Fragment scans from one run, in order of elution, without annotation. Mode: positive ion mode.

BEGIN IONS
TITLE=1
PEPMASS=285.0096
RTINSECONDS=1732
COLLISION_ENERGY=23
66.9438 999
83.9651 863
88.9046 898
END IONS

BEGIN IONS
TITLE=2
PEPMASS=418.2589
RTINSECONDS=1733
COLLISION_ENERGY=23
53.4067 735
71.8141 730
78.1010 844
78.4091 726
79.1497 726
80.0642 999
81.1525 770
113.0800 725
124.7015 766
147.2977 757
194.3112 917
346.6271 808
END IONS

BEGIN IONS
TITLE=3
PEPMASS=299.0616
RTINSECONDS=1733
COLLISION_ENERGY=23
72.0358 474
81.0675 521
223.8354 597
228.9700 999
END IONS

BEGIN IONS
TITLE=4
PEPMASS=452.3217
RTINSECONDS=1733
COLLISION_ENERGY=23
56.0248 507
78.8781 504
110.8925 537
202.0890 999
231.0029 449
END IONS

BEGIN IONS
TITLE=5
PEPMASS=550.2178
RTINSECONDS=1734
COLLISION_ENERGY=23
116.9218 707
228.9585 999
475.0520 978
498.1434 919
END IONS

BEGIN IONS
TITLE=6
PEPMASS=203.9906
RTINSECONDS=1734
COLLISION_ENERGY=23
67.0846 238
78.0486 258
106.9870 241
203.9908 999
END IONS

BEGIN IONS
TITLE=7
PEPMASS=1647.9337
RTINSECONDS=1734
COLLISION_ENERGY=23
157.1370 790
281.1339 881
365.3267 925
425.8969 802
454.1046 911
574.5670 883
574.8480 999
797.4091 859
851.9379 819
982.0245 946
1065.7091 896
1483.6145 933
END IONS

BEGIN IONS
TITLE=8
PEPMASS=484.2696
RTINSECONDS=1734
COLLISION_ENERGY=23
88.9785 999
103.1267 681
104.3772 637
105.2592 702
106.2567 767
174.5023 729
313.5339 740
END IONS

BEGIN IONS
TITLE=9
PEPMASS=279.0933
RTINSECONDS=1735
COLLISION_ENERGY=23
134.9693 47
139.1088 53
162.9430 47
228.9655 57
231.7867 54
279.0931 999
END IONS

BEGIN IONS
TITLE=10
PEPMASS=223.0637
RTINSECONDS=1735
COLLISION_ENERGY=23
79.0550 190
96.0903 197
180.7973 177
223.0634 999
END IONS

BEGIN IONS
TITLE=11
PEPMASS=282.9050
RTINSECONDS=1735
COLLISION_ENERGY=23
59.0168 614
64.9502 915
78.9479 725
122.1048 768
149.0197 750
200.8582 691
228.9704 999
END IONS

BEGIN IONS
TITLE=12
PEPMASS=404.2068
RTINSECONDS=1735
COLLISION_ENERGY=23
50.4110 917
67.7770 900
78.4097 860
86.5961 999
137.4079 782
140.7426 805
168.8729 741
196.5489 895
387.9772 881
END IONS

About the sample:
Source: Homo sapiens
MS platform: Thermo Orbitrap Exploris 240
Strain: HFF-hTERT fibroblasts
Material: cultured fibroblast cells
Time: 24 hours post infection
Treatment: HCMV infection (TB40/E-GFP)
Sample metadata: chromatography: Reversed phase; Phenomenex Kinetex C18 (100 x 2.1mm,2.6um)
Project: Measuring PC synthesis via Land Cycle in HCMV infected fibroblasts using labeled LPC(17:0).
